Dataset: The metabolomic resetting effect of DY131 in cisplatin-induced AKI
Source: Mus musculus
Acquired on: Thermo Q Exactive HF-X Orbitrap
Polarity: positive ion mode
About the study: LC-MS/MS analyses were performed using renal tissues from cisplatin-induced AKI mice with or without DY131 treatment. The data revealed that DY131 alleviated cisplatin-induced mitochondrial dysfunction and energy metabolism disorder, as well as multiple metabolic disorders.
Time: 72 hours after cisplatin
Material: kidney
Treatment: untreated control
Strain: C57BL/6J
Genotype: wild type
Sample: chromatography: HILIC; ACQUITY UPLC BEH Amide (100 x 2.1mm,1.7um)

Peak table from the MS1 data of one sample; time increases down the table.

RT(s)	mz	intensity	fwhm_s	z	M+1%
523	1036.9	3.3e4	6	-	-
523	325.2	2.1e4	8	-	-
524	948.2	9.2e4	4	1	55
524	948.5	9.1e4	4	-	-
524	205.2	6.1e4	14	-	-
524	948.0	5.9e4	4	1	86
524	373.9	1.8e4	27	-	-
525	310.2	6.7e4	26	-	-
525	155.1	3.7e4	68	-	-
525	115.1	3.6e4	108	-	-
525	210.2	1.9e4	21	-	-
525	302.2	1.2e4	10	-	-
526	484.3	2.3e5	5	1	24
526	201.0	2.3e4	42	-	-
526	198.1	1.9e4	11	-	-
526	179.1	1.6e4	5	-	-
527	664.8	9.3e4	5	1	31
527	673.8	2.4e4	4	-	-
527	178.1	1.8e4	45	-	-
528	200.1	8.4e4	9	-	-
528	228.2	5.7e4	82	-	-
528	209.2	5.0e4	7	-	-
528	163.1	9.9e4	10	-	-
528	159.1	3.3e4	12	-	-
528	317.0	2.8e4	48	-	-
528	260.0	2.7e4	38	-	-
528	294.2	1.9e4	46	-	-
528	221.1	1.7e4	15	-	-
529	288.3	2.1e5	8	-	-
529	158.1	1.0e5	11	-	-
529	153.1	9.2e4	160	-	-
529	279.7	4.2e4	8	-	-
529	380.9	1.1e4	17	-	-
529	76.2	7.3e3	9	-	-
530	328.7	1.2e5	4	-	-
530	225.2	1.0e5	15	-	-
530	329.2	4.4e4	8	-	-
530	187.1	3.3e4	4	-	-
530	174.5	2.6e4	8	-	-
530	287.1	1.3e4	15	-	-
